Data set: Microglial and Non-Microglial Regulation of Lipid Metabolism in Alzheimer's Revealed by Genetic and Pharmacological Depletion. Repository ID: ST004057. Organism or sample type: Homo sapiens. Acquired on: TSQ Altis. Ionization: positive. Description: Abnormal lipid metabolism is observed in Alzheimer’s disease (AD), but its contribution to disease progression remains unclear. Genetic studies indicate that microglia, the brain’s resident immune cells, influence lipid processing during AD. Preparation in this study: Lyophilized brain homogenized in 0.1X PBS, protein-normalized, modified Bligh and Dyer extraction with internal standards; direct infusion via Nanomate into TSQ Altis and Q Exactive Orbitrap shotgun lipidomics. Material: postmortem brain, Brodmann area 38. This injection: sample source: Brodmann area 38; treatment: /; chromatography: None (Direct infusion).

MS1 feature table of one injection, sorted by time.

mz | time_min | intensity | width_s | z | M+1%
693.4 | 0.10 | 1.3e6 | 4 | - | -
697.5 | 0.10 | 9.5e5 | 5 | - | -
607.2 | 0.10 | 8.5e5 | 4 | - | -
691.3 | 0.10 | 8.1e5 | 4 | - | -
684.5 | 0.10 | 8.0e5 | 4 | - | -
683.5 | 0.10 | 7.9e5 | 4 | - | -
552.0 | 0.10 | 7.9e5 | 5 | - | -
581.3 | 0.10 | 7.5e5 | 4 | - | -
625.4 | 0.10 | 7.1e5 | 4 | - | -
636.5 | 0.10 | 7.0e5 | 3 | - | -
657.3 | 0.10 | 6.7e5 | 4 | - | -
587.4 | 0.10 | 5.9e5 | 5 | - | -
619.1 | 0.10 | 5.1e5 | 4 | - | -
601.8 | 0.10 | 4.7e5 | 6 | - | -
578.9 | 0.10 | 4.5e5 | 6 | - | -
624.7 | 0.10 | 4.4e5 | 8 | - | -
610.0 | 0.10 | 3.9e5 | 5 | - | -
585.9 | 0.10 | 3.7e5 | 6 | - | -
633.2 | 0.10 | 3.6e5 | 6 | - | -
627.7 | 0.10 | 3.1e5 | 28 | - | -
830.5 | 0.20 | 8.9e5 | 4 | - | -
822.6 | 0.20 | 8.3e5 | 14 | 1 | 66
841.6 | 0.20 | 7.6e5 | 4 | - | -
872.6 | 0.20 | 4.8e5 | 5 | - | -
865.6 | 0.20 | 4.6e5 | 13 | - | -
723.6 | 0.23 | 1.6e6 | 4 | - | -
722.5 | 0.23 | 1.5e6 | 5 | - | -
742.6 | 0.23 | 1.4e6 | 4 | - | -
724.5 | 0.23 | 1.3e6 | 14 | - | -
753.3 | 0.23 | 1.1e6 | 4 | - | -
711.4 | 0.23 | 1.0e6 | 9 | - | -
716.6 | 0.23 | 8.3e5 | 4 | - | -
727.5 | 0.23 | 8.0e5 | 10 | - | -
701.5 | 0.23 | 7.3e5 | 4 | - | -
703.5 | 0.23 | 6.6e5 | 11 | - | -
702.6 | 0.23 | 6.1e5 | 5 | - | -
713.9 | 0.23 | 4.5e5 | 8 | - | -
705.1 | 0.23 | 4.5e5 | 9 | - | -
715.9 | 0.23 | 3.5e5 | 9 | - | -
721.5 | 0.25 | 7.0e5 | 9 | - | -
